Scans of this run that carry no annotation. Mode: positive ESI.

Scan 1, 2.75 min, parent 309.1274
Product m/z: 99.0802; 118.0892; 127.1062; 134.0901; 139.0751; 156.0580; 161.0935; 167.1052; 173.0927; 175.1134; 181.0533; 181.1199; 189.1344; 198.0713; 205.0426; 216.1267; 220.0736; 237.0083; 243.1239; 246.0546; 249.1129; 251.1286; 265.1513; 273.1359; 275.1704; 275.1968; 276.7352; 290.0978; 291.0374; 293.1620; 293.2199; 299.0630; 299.1353; 302.1187; 307.1482; 309.1294
RelativeIntensity: 8; 7; 8; 5; 5; 7; 6; 8; 6; 6; 10; 6; 5; 7; 8; 7; 7; 4; 8; 6; 4; 4; 6; 6; 5; 4; 8; 5; 6; 6; 5; 11; 10; 6; 6; 100

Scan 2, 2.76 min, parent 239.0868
Product m/z: 95.0855; 119.0761; 127.0750; 140.0471; 160.0843; 163.0560; 172.9961; 187.0617; 201.0440; 202.1043; 209.0857; 211.0806; 220.1047; 221.1062; 221.1299; 223.1244; 236.1113; 239.0891
RelativeIntensity: 4; 4; 3; 2; 3; 5; 3; 3; 5; 5; 2; 6; 4; 4; 5; 4; 2; 100

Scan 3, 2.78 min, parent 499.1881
Product m/z: 90.0166; 121.0816; 134.0627; 151.0368; 153.0154; 164.0748; 165.0891; 185.1057; 187.0835; 207.0748; 208.0848; 232.1226; 251.1257; 257.1642; 258.0816; 259.0967; 263.0998; 265.1063; 267.1726; 270.1462; 273.1001; 275.1180; 277.0968; 281.1303; 282.1084; 283.1498; 285.0394; 290.0881; 297.1380; 299.1082; 312.1071; 317.0698; 356.1331; 497.2021; 497.2449; 499.1927
RelativeIntensity: 25; 18; 18; 16; 17; 15; 20; 18; 21; 24; 42; 18; 22; 18; 22; 25; 17; 20; 18; 25; 20; 17; 18; 30; 27; 22; 18; 16; 17; 17; 16; 17; 17; 21; 19; 100

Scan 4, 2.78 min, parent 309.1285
Product m/z: 78.0521; 107.0856; 138.0627; 153.0133; 159.0001; 163.0739; 166.0295; 167.1142; 169.0454; 169.1127; 179.1503; 181.0509; 192.9746; 201.9911; 211.0918; 213.0581; 219.0186; 219.1148; 231.0528; 231.1194; 239.0735; 251.1101; 251.1637; 253.0958; 265.1808; 290.0644; 290.0949; 290.1526; 291.0522; 291.1711; 293.1367; 299.0497; 299.0945; 307.1517; 307.2239; 309.1319
RelativeIntensity: 5; 7; 6; 6; 6; 6; 6; 6; 7; 5; 6; 12; 6; 5; 5; 5; 7; 7; 5; 8; 10; 5; 5; 5; 4; 5; 14; 7; 5; 5; 6; 10; 7; 9; 5; 100

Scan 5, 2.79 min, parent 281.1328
Product m/z: 95.0855; 113.0588; 137.0934; 139.0473; 139.0778; 143.0919; 161.1039; 165.0901; 165.1173; 178.0910; 179.0783; 181.0505; 201.0525; 205.0537; 207.1092; 216.1241; 221.1200; 222.1824; 224.1131; 227.1373; 235.0964; 240.0938; 247.1339; 251.1290; 262.1897; 263.0739; 263.1159; 265.0934; 265.1493; 271.0898; 272.1335; 273.0870; 273.1298; 275.0717; 277.6972; 281.1365
RelativeIntensity: 11; 10; 8; 7; 9; 11; 10; 9; 6; 8; 10; 7; 7; 5; 5; 6; 12; 8; 6; 6; 8; 9; 6; 6; 7; 10; 7; 7; 6; 5; 10; 9; 6; 6; 6; 100

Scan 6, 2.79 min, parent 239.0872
Product m/z: 99.0447; 99.0724; 107.0877; 119.0892; 120.0795; 120.1019; 123.0817; 125.0968; 127.1087; 131.0864; 133.9520; 134.1065; 143.1038; 163.1069; 166.0579; 166.0834; 175.1559; 180.0337; 184.0398; 187.0318; 192.0656; 192.1001; 193.1019; 196.0493; 197.1159; 200.0907; 202.0732; 220.0828; 220.1057; 221.1210; 225.0681; 239.0887
RelativeIntensity: 18; 12; 15; 17; 15; 16; 17; 47; 16; 21; 15; 10; 12; 16; 17; 17; 12; 14; 12; 15; 17; 40; 18; 10; 10; 4; 18; 12; 20; 14; 15; 100

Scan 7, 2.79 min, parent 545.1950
Product m/z: 86.0888; 123.0442; 145.0543; 173.0537; 181.0543; 194.1050; 200.1358; 213.0058; 213.1511; 219.1030; 231.0649; 243.0373; 245.1250; 257.1067; 263.0578; 277.1267; 279.1294; 281.1326; 282.1377; 284.1592; 303.1155; 337.1032; 351.1924; 353.1105; 383.2390; 385.1234; 427.9853; 431.1924; 439.1312; 446.1534; 450.2726; 490.3022; 501.2234; 523.6270; 542.6956; 545.1946
RelativeIntensity: 29; 24; 24; 24; 43; 24; 28; 31; 26; 37; 30; 29; 25; 25; 30; 24; 40; 33; 31; 26; 32; 25; 32; 24; 24; 28; 33; 24; 30; 24; 33; 31; 25; 38; 29; 100

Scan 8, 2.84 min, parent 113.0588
Product m/z: 112.8486; 113.0591; 113.0860; 113.2996; 113.3399; 113.3802
RelativeIntensity: 4; 100; 4; 2; 1; 2

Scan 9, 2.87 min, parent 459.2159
Product m/z: 113.0667; 127.0410; 132.0661; 133.0635; 151.0387; 170.0688; 171.0914; 173.1214; 178.1224; 181.0485; 181.0814; 182.0912; 192.0706; 199.0605; 223.0584; 227.1337; 241.0723; 241.1040; 241.2022; 242.1069; 247.1395; 255.0633; 267.0840; 270.1292; 279.1752; 283.0953; 284.1484; 317.0548; 335.1165; 354.1432; 361.1935; 370.1196; 375.0206; 378.1276; 427.1524; 454.0572
RelativeIntensity: 7; 9; 8; 10; 8; 10; 9; 10; 9; 37; 7; 9; 9; 11; 8; 8; 21; 100; 9; 19; 8; 9; 9; 7; 11; 7; 7; 9; 8; 7; 10; 9; 8; 9; 8; 12

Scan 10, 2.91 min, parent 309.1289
Product m/z: 105.0713; 109.0688; 123.0837; 125.0623; 125.0958; 132.0822; 169.0657; 174.8894; 181.0464; 182.0940; 189.0084; 198.0140; 202.0529; 210.9901; 213.0954; 214.0559; 221.0317; 223.1210; 227.0168; 248.8897; 249.1128; 254.0466; 254.9934; 261.1518; 262.1117; 265.1771; 271.2236; 280.1045; 285.1133; 287.0751; 287.1047; 289.1419; 293.1841; 296.0570; 307.1493; 309.1323
RelativeIntensity: 9; 9; 8; 8; 9; 6; 6; 6; 9; 7; 7; 7; 9; 7; 10; 7; 6; 6; 7; 7; 7; 7; 7; 8; 10; 6; 13; 9; 7; 9; 8; 6; 8; 7; 17; 100

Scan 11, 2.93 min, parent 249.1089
Product m/z: 93.0687; 125.0912; 129.0692; 131.0860; 132.1026; 134.1084; 145.1019; 165.1270; 166.0854; 171.1043; 174.0711; 175.0789; 176.0975; 177.0873; 187.0639; 191.1332; 203.0589; 203.0929; 207.1028; 215.1292; 217.0467; 227.9658; 228.1161; 231.1096; 232.1007; 234.1470; 237.0938; 239.0543; 241.1279; 247.1300; 249.1083
RelativeIntensity: 15; 24; 15; 18; 22; 23; 18; 14; 19; 25; 24; 26; 9; 12; 17; 19; 17; 19; 18; 16; 15; 15; 20; 15; 15; 8; 22; 19; 20; 10; 100

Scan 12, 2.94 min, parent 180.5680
Product m/z: 138.1278; 148.0311; 169.0681; 172.0669; 173.0244
RelativeIntensity: 87; 100; 87; 27; 67

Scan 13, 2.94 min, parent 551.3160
Product m/z: 137.0556; 181.0476; 191.1030; 237.0785; 241.1031; 255.1268; 267.1558; 268.1624; 279.0620; 283.1491; 285.1226; 287.1438; 289.1417; 293.2127; 304.1188; 305.1335; 307.1128; 307.1496; 308.1559; 310.8339; 311.1113; 311.1547; 323.0327; 325.0905; 338.1381; 343.1552; 347.1361; 352.1782; 353.0158; 363.1148; 399.1052; 405.0992; 410.1573; 494.2066; 549.5117; 551.3218
RelativeIntensity: 19; 20; 17; 20; 24; 16; 100; 25; 18; 17; 25; 28; 19; 16; 16; 31; 27; 97; 19; 16; 16; 17; 16; 17; 16; 21; 17; 17; 18; 16; 18; 16; 16; 16; 21; 22

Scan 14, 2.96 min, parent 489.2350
Product m/z: 123.0461; 132.1028; 173.0822; 181.0447; 185.0431; 206.9942; 207.1432; 228.1224; 239.1376; 241.1219; 242.1063; 243.1082; 255.0379; 258.1354; 258.1642; 265.1414; 267.1624; 270.9843; 278.1049; 279.1454; 281.1487; 289.0370; 290.9327; 322.0567; 391.1332; 394.2746; 401.6639; 417.1526; 431.1667; 433.1373; 447.3100; 456.1859; 473.2891; 487.2131; 487.3209; 489.2423
RelativeIntensity: 17; 24; 20; 17; 18; 26; 19; 21; 18; 23; 18; 18; 23; 19; 23; 25; 26; 23; 17; 19; 21; 19; 17; 18; 17; 18; 19; 23; 26; 22; 17; 17; 19; 26; 17; 100

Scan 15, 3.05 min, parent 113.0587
Product m/z: 112.9821; 113.0117; 113.0574; 113.0922
RelativeIntensity: 7; 11; 100; 12

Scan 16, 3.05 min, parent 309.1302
Product m/z: 113.0593; 139.0540; 151.0363; 161.0909; 163.1091; 170.0615; 187.0859; 206.1241; 209.0882; 213.0955; 216.1032; 217.0763; 219.0938; 225.9709; 233.0637; 235.1051; 237.0898; 250.0945; 251.1601; 252.1647; 263.1057; 264.1224; 266.1704; 271.0958; 273.0832; 273.2115; 280.0212; 281.0719; 284.1184; 291.1018; 291.1671; 291.9186; 293.1789; 299.0595; 307.1510; 309.1310
RelativeIntensity: 11; 13; 10; 15; 15; 10; 21; 12; 10; 11; 22; 10; 12; 17; 14; 15; 13; 13; 15; 16; 15; 15; 13; 13; 15; 13; 14; 12; 14; 14; 13; 11; 13; 18; 68; 100

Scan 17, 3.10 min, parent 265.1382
Product m/z: 93.0748; 107.0486; 117.0681; 120.8736; 137.0281; 159.0379; 161.0559; 167.0370; 167.0705; 167.1065; 167.1323; 173.0276; 173.0589; 173.9378; 174.0691; 175.0400; 187.1490; 190.0688; 202.0591; 203.0755; 205.0826; 206.0867; 207.1409; 209.1183; 213.1222; 217.0853; 219.1326; 223.1364; 225.2356; 225.9744; 235.0956; 245.0690; 247.0652; 248.1431; 249.0726; 263.1225
RelativeIntensity: 75; 41; 44; 47; 59; 43; 38; 44; 53; 37; 35; 47; 81; 38; 50; 31; 34; 79; 47; 66; 85; 96; 44; 100; 47; 49; 43; 35; 35; 29; 82; 51; 50; 34; 32; 34

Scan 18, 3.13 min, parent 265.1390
Product m/z: 91.0835; 109.1002; 111.0789; 119.0435; 121.1052; 123.0861; 124.0459; 135.0398; 139.1153; 141.0930; 149.0947; 153.8593; 167.0678; 173.0589; 173.0982; 183.1008; 187.0263; 188.0817; 189.1265; 191.1081; 196.0938; 197.1158; 203.0538; 207.1407; 209.1204; 218.0842; 223.0797; 230.0579; 235.0964; 245.0702; 247.0900; 247.2027; 249.1095; 249.1486; 263.0868; 265.1413
RelativeIntensity: 6; 5; 8; 9; 8; 6; 7; 7; 6; 7; 4; 8; 6; 6; 5; 5; 5; 4; 7; 6; 6; 6; 7; 8; 11; 7; 6; 8; 5; 8; 6; 5; 8; 10; 9; 100

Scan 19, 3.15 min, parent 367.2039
Product m/z: 107.0566; 129.0694; 133.0636; 135.1068; 177.1512; 181.0824; 183.0978; 205.1218; 210.9960; 214.1201; 217.1028; 223.1330; 239.0793; 246.1483; 250.0757; 251.0908; 251.1243; 255.1717; 267.1396; 269.1354; 273.0240; 286.1530; 287.1611; 291.2080; 305.0333; 307.0993; 307.1971; 309.1437; 309.1645; 311.1715; 329.0419; 329.1828; 350.1670; 365.1426; 365.1852; 367.2076
RelativeIntensity: 10; 13; 14; 13; 15; 13; 17; 11; 13; 12; 12; 13; 13; 14; 10; 13; 15; 16; 18; 11; 12; 11; 16; 18; 12; 13; 17; 23; 26; 11; 17; 11; 18; 12; 33; 100

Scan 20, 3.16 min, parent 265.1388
Product m/z: 95.0522; 107.0503; 107.0853; 109.0666; 114.0641; 117.0676; 121.0988; 123.0849; 133.0634; 139.0773; 163.0428; 163.1115; 166.0829; 167.0776; 173.0925; 189.0903; 189.1314; 197.1264; 198.9874; 205.0816; 206.0895; 207.1401; 209.1137; 210.1605; 217.0819; 220.0762; 231.1396; 240.0683; 246.0730; 247.0423; 247.1218; 247.1832; 249.0622; 249.1127; 249.1489; 265.1388
RelativeIntensity: 8; 8; 10; 12; 9; 6; 6; 8; 6; 9; 9; 6; 8; 6; 7; 7; 15; 7; 8; 10; 7; 6; 7; 8; 7; 8; 6; 7; 7; 9; 7; 6; 9; 6; 16; 100

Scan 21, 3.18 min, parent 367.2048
Product m/z: 101.0602; 102.0999; 125.0934; 135.1250; 164.0896; 167.1497; 181.1223; 187.0175; 190.0527; 205.1243; 206.1496; 208.9986; 212.1050; 221.0374; 223.1415; 237.0601; 239.0358; 239.9974; 249.1125; 251.1598; 257.1442; 258.1063; 261.9986; 274.0754; 278.1578; 297.6934; 306.1921; 307.1477; 308.1502; 319.1182; 327.0864; 351.2556; 360.1533; 365.1391; 365.1893; 367.2087
RelativeIntensity: 11; 9; 12; 11; 11; 8; 10; 13; 12; 8; 8; 9; 8; 14; 9; 8; 9; 8; 8; 9; 9; 10; 11; 8; 8; 9; 11; 10; 11; 10; 9; 10; 12; 8; 41; 100

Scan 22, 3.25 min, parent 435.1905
Product m/z: 91.0587; 97.0647; 99.0406; 103.0521; 107.0464; 108.0501; 120.0537; 123.0440; 124.0823; 133.0637; 142.0241; 158.0872; 167.0731; 182.0485; 188.9894; 233.0487; 233.0759; 248.0110; 251.1256; 256.0665; 256.9915; 260.1521; 261.1102; 264.0835; 281.1723; 306.1997; 340.1118; 349.6756; 361.1524; 375.1523; 381.1353; 413.1886; 417.1543; 425.1714; 427.1859; 435.1913
RelativeIntensity: 29; 29; 23; 29; 38; 28; 25; 27; 23; 75; 27; 26; 25; 36; 24; 23; 52; 30; 36; 23; 23; 27; 31; 24; 26; 24; 27; 27; 41; 27; 39; 27; 43; 29; 35; 100

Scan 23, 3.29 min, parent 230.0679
Product m/z: 105.0323; 106.0364; 117.0744; 145.0169; 149.0577; 150.0298; 150.0639; 160.9868; 163.0250; 179.0029; 179.1048; 181.0415; 183.9991; 184.1747; 187.0806; 193.1127; 195.1439; 197.0118; 199.0468; 201.0382; 202.0192; 207.0502; 211.1350; 212.0928; 215.0208; 216.0244; 218.0076; 223.0290; 225.0679; 230.0689
RelativeIntensity: 100; 27; 18; 13; 24; 26; 31; 17; 10; 13; 16; 35; 14; 9; 9; 10; 17; 26; 13; 14; 12; 11; 11; 17; 53; 11; 10; 10; 9; 71

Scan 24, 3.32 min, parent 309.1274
Product m/z: 93.0708; 95.0815; 99.0446; 123.0816; 125.0981; 151.0397; 159.0804; 168.1015; 169.0426; 169.0944; 175.1320; 176.1164; 193.1100; 195.1328; 204.1733; 207.1291; 208.1708; 225.1426; 238.9932; 247.1775; 249.0062; 250.0884; 257.1927; 259.1061; 265.1158; 267.0519; 267.1431; 273.0571; 281.0656; 282.0480; 286.0771; 293.1724; 299.1528; 307.1344; 307.1589; 307.2250
RelativeIntensity: 45; 44; 56; 55; 58; 80; 47; 60; 53; 53; 53; 62; 47; 42; 45; 44; 44; 64; 53; 45; 58; 44; 44; 51; 44; 44; 56; 44; 44; 58; 100; 56; 64; 44; 44; 45

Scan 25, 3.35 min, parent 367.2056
Product m/z: 123.0441; 135.1230; 139.0307; 139.0753; 167.0728; 175.0714; 181.0327; 191.0620; 191.1088; 202.1097; 206.0814; 209.0831; 211.0800; 214.1872; 215.1559; 217.0692; 245.1185; 246.0985; 249.0345; 250.0317; 251.1262; 252.1296; 265.1391; 293.1322; 297.0278; 302.1084; 307.1927; 309.1691; 337.1667; 349.2021; 350.1599; 351.1907; 351.2188; 365.1526; 365.1944; 367.2108
RelativeIntensity: 6; 6; 6; 6; 5; 5; 7; 6; 7; 7; 5; 6; 6; 5; 6; 6; 5; 6; 5; 7; 27; 11; 6; 8; 6; 6; 6; 14; 6; 26; 5; 6; 6; 12; 29; 100

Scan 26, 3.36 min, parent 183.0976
Product m/z: 98.9752; 114.0324; 121.1012; 131.9725; 135.0790; 137.1375; 141.9593; 143.0679; 155.0720; 155.1092; 156.1392; 159.9128; 159.9707; 161.0733; 165.0904; 165.1222; 167.0934; 170.0695; 181.0637; 183.0998
RelativeIntensity: 9; 10; 21; 10; 8; 12; 23; 16; 6; 11; 15; 9; 11; 4; 9; 8; 12; 14; 8; 100

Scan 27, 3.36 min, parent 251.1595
Product m/z: 93.0689; 97.0989; 99.0802; 115.0427; 126.0957; 139.0330; 143.1084; 149.0946; 160.9849; 163.1093; 165.0864; 175.0424; 181.0798; 185.0595; 187.1105; 189.0852; 191.0373; 193.1211; 205.1162; 213.0928; 223.0349; 232.0974; 234.9371; 235.0779; 235.1603; 242.1035; 251.1630
RelativeIntensity: 9; 11; 7; 7; 9; 9; 6; 6; 9; 10; 7; 10; 13; 8; 6; 5; 7; 7; 7; 8; 9; 8; 7; 7; 8; 12; 100

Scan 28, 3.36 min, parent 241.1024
Product m/z: 116.9731; 141.1355; 142.0597; 149.0970; 154.9505; 163.1093; 165.0480; 167.0728; 181.0154; 182.0780; 186.1339; 195.0604; 197.0765; 204.1135; 207.0975; 207.1376; 210.0570; 213.0840; 223.1004; 223.1361; 223.1807; 225.1534; 227.0591; 231.0617; 231.1071; 239.0917; 239.1273; 241.1037
RelativeIntensity: 3; 8; 8; 6; 5; 6; 7; 4; 5; 9; 4; 3; 6; 5; 11; 5; 9; 5; 7; 5; 8; 8; 5; 3; 8; 7; 5; 100

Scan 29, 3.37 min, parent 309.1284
Product m/z: 83.0506; 93.0718; 94.9922; 115.0619; 125.0981; 127.0726; 131.0020; 143.1084; 147.1145; 151.1075; 156.1004; 163.1118; 165.0940; 167.1114; 169.0918; 184.0396; 191.0676; 193.1488; 205.1647; 211.1726; 224.0711; 229.0500; 229.1042; 231.0495; 248.0267; 249.1288; 252.1175; 266.1414; 271.0501; 282.0914; 291.0736; 291.2218; 293.1894; 300.1248; 307.2131; 309.1317
RelativeIntensity: 11; 11; 13; 11; 10; 10; 10; 11; 9; 10; 9; 12; 10; 14; 16; 10; 12; 9; 10; 10; 17; 16; 16; 10; 9; 9; 11; 10; 9; 9; 10; 13; 10; 13; 11; 100

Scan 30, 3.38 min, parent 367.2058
Product m/z: 109.0252; 119.0803; 123.0816; 159.0878; 173.1111; 182.0941; 195.1042; 200.1496; 207.0990; 211.1725; 213.0345; 216.1180; 223.0259; 223.0913; 228.0593; 233.1216; 251.1237; 252.0731; 252.1254; 264.0790; 265.1375; 274.1176; 291.1595; 293.1363; 307.1519; 308.1682; 309.1673; 323.0905; 331.1332; 335.1060; 338.1569; 347.1070; 349.2013; 365.1384; 365.1906; 367.2092
RelativeIntensity: 4; 4; 4; 5; 4; 4; 4; 5; 4; 4; 4; 4; 4; 4; 4; 4; 32; 5; 4; 4; 5; 4; 9; 7; 4; 4; 12; 4; 5; 4; 4; 4; 12; 6; 13; 100

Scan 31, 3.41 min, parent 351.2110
Product m/z: 117.0679; 121.0618; 133.0660; 133.0844; 136.1203; 169.0737; 179.0356; 183.0845; 187.1106; 216.1064; 235.0352; 235.0895; 236.0914; 237.1312; 241.0542; 249.1854; 251.1414; 253.0956; 257.9726; 272.1497; 272.9288; 272.9848; 277.1180; 291.1573; 293.1315; 315.0833; 321.1107; 322.1071; 331.0864; 332.1925; 333.1660; 333.2044; 335.1833; 349.1711; 349.2551; 351.2143
RelativeIntensity: 12; 13; 12; 14; 10; 11; 11; 12; 10; 10; 15; 12; 13; 17; 13; 10; 11; 9; 13; 10; 15; 10; 12; 13; 9; 11; 12; 17; 11; 14; 10; 26; 10; 27; 12; 100

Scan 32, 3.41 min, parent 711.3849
Product m/z: 165.0506; 191.0676; 228.1768; 233.1309; 236.0897; 251.1383; 261.1264; 271.7589; 273.1062; 295.1261; 301.0986; 305.1518; 323.1813; 351.1782; 354.2375; 359.1306; 366.2265; 367.2116; 384.2560; 398.1757; 405.1323; 426.1001; 435.2127; 438.1674; 448.1449; 452.2605; 467.2540; 477.1621; 544.1622; 546.8133; 567.2250; 588.5855; 595.1697; 618.9584; 666.5179; 711.3908
RelativeIntensity: 15; 21; 16; 17; 16; 15; 20; 16; 15; 15; 14; 15; 14; 24; 17; 14; 15; 33; 14; 16; 16; 14; 14; 15; 16; 14; 20; 14; 18; 14; 15; 15; 19; 14; 16; 100

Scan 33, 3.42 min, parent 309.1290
Product m/z: 92.0479; 93.0590; 108.0442; 110.0591; 110.9509; 127.0480; 127.0839; 127.1131; 154.0615; 155.0621; 155.9374; 155.9910; 156.0115; 156.0766; 157.0873; 159.1130; 160.0086; 167.1012; 172.0726; 173.0593; 179.0729; 184.0748; 191.0704; 191.1530; 203.1388; 218.0201; 230.0798; 231.0829; 236.0329; 237.0852; 237.1128; 245.1012; 246.1142; 290.1320; 291.1981; 309.1306
RelativeIntensity: 13; 10; 38; 7; 6; 7; 7; 7; 10; 7; 6; 8; 49; 100; 6; 7; 7; 11; 7; 15; 7; 8; 6; 6; 7; 14; 13; 9; 10; 7; 7; 28; 6; 7; 8; 54

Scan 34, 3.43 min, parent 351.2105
Product m/z: 99.0405; 101.0584; 109.1021; 123.0838; 125.0647; 170.1188; 173.0980; 181.0207; 181.0824; 184.0773; 185.1082; 186.0740; 187.0968; 204.0764; 205.0791; 212.1286; 213.1101; 235.0942; 235.1321; 241.0633; 248.1207; 251.1225; 251.1697; 257.2309; 261.1906; 262.1441; 293.1308; 297.1891; 316.0949; 325.1413; 328.1034; 333.1965; 334.2117; 349.1663; 349.1995; 351.2138
RelativeIntensity: 3; 4; 3; 4; 3; 4; 4; 4; 3; 3; 4; 6; 5; 4; 3; 4; 5; 16; 4; 4; 4; 4; 5; 4; 4; 3; 11; 4; 4; 4; 4; 10; 8; 9; 4; 100

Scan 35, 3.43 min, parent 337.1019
Product m/z: 109.0314; 137.0465; 150.0663; 158.0621; 165.0633; 173.1373; 210.0454; 211.0771; 218.9023; 226.0938; 233.1885; 240.0286; 242.9221; 251.0876; 253.0131; 254.1516; 257.0680; 266.1024; 267.0355; 271.1844; 274.1111; 275.1638; 280.1447; 283.0454; 289.0913; 291.0891; 299.1871; 306.1021; 317.1651; 317.2077; 318.2193; 327.1662; 335.0367; 335.1804; 335.2409; 337.1053
RelativeIntensity: 18; 14; 18; 21; 16; 17; 19; 13; 13; 13; 13; 10; 17; 23; 14; 18; 13; 13; 22; 14; 22; 25; 13; 11; 20; 10; 15; 20; 15; 18; 15; 29; 18; 80; 15; 100

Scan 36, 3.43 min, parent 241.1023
Product m/z: 105.0652; 115.0747; 127.0501; 127.0793; 141.0905; 177.1008; 178.1651; 181.1199; 183.1032; 187.0396; 189.0112; 191.0785; 194.0548; 201.0466; 207.1376; 209.0825; 210.1118; 217.0764; 221.1444; 223.0884; 225.1524; 229.0891; 231.0858; 241.1047
RelativeIntensity: 5; 10; 11; 13; 11; 15; 8; 9; 6; 7; 5; 10; 12; 9; 19; 12; 8; 7; 7; 7; 9; 11; 9; 100

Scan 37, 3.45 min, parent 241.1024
Product m/z: 98.9789; 106.0430; 135.0001; 135.0834; 139.1126; 142.1757; 154.1184; 161.0882; 164.1151; 165.0655; 168.0572; 179.1977; 183.1460; 207.1200; 214.2130; 217.0408; 223.0850; 223.1296; 223.1630; 225.1421; 230.1116; 235.0835; 241.1036
RelativeIntensity: 12; 9; 4; 10; 8; 12; 15; 8; 8; 18; 17; 3; 10; 11; 3; 8; 5; 6; 8; 10; 12; 10; 100

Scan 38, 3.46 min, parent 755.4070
Product m/z: 167.0544; 177.0872; 218.0336; 224.1690; 226.0305; 228.1612; 238.1191; 257.2113; 259.1440; 275.1006; 315.1921; 325.1156; 332.1481; 335.1054; 350.1890; 353.1617; 364.6913; 378.0887; 393.1979; 396.2220; 409.1898; 436.1594; 447.2673; 449.2195; 451.1885; 457.2578; 469.0177; 534.1635; 571.1528; 581.9836; 626.7827; 692.3557; 718.6596; 739.9075; 752.3981; 755.4177
RelativeIntensity: 24; 21; 22; 22; 20; 20; 21; 24; 28; 25; 27; 24; 24; 24; 23; 27; 22; 23; 21; 25; 21; 21; 27; 21; 22; 24; 24; 21; 24; 21; 23; 23; 27; 39; 21; 100

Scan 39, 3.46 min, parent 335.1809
Product m/z: 85.0624; 111.0429; 127.0679; 138.0693; 147.1118; 177.0899; 178.1382; 182.0588; 189.1286; 206.1067; 206.1324; 207.1114; 225.0316; 227.1156; 239.0819; 239.1158; 247.9822; 252.9778; 259.1664; 263.0634; 273.1157; 282.0273; 290.1109; 291.0342; 294.0692; 300.1346; 314.0970; 317.0156; 317.2000; 319.1742; 325.6724; 332.2788; 333.0591; 333.1612; 335.1842
RelativeIntensity: 20; 21; 14; 20; 19; 18; 25; 19; 19; 17; 22; 27; 20; 12; 16; 28; 13; 24; 20; 27; 19; 30; 23; 13; 13; 23; 27; 17; 16; 23; 33; 19; 23; 18; 100

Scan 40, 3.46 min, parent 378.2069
Product m/z: 83.0486; 85.0643; 89.0703; 123.0438; 133.0841; 150.1368; 151.0998; 153.0916; 169.0759; 170.1263; 175.0525; 188.0702; 195.1017; 195.1212; 199.1588; 205.0331; 205.0967; 211.1085; 217.0965; 254.0495; 259.1696; 261.1258; 272.0931; 273.0631; 277.1092; 280.1975; 281.1592; 299.1659; 309.1368; 337.1274; 343.2584; 359.1109; 360.1419; 364.2199; 364.6685; 368.6687
RelativeIntensity: 55; 55; 61; 69; 100; 71; 51; 59; 57; 63; 49; 53; 61; 63; 61; 61; 69; 67; 59; 75; 71; 57; 57; 67; 69; 57; 67; 53; 53; 63; 59; 49; 49; 51; 51; 59

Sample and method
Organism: Homo sapiens
Mass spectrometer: maXis
Clinical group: healthy
Method: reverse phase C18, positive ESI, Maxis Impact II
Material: skin swab, lower back
Time: Week 4
Dataset: Lululemon clothes study
Tags: clothes, beauty
Repository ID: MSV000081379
